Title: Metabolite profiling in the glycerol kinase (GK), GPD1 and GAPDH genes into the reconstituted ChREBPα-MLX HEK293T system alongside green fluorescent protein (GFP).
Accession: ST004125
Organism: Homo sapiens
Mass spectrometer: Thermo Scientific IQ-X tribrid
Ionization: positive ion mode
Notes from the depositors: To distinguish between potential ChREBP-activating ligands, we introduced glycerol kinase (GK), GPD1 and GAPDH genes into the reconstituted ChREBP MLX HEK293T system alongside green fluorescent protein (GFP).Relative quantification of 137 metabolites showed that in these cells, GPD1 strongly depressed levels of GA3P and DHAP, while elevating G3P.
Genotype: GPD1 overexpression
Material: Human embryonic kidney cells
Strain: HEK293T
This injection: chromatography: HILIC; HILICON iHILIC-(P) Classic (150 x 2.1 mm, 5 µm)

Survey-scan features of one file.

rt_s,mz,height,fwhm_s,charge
911,160.902,1.4e7,12,1
911,282.840,3.7e6,9,1
913,94.930,6.9e6,9,-
913,216.868,3.3e6,11,1
913,338.807,1.3e6,9,1
915,176.876,9.4e6,11,1
915,298.814,2.6e6,9,1
915,96.928,1.2e6,14,-
915,354.781,7.4e5,9,1
916,94.930,6.3e6,13,-
916,232.842,9.9e5,10,-
916,314.788,8.2e5,10,1
939,74.097,7.9e5,15,-
944,128.954,1.2e6,7,-
944,144.928,1.0e6,5,-
944,132.077,9.2e5,7,1
949,74.097,7.9e5,10,-
954,128.954,9.1e5,7,-
954,132.077,7.7e5,7,-
954,144.928,7.5e5,7,-
962,74.097,7.3e5,10,1
971,74.097,8.2e5,23,-
983,116.071,8.3e5,166,-
984,74.097,8.1e5,21,-
999,74.097,8.0e5,13,-
1011,74.097,8.3e5,49,-
1048,114.067,1.3e6,13,-
1071,118.086,1.1e6,160,-
1076,212.096,1.4e6,155,1
1077,228.100,2.4e6,156,-
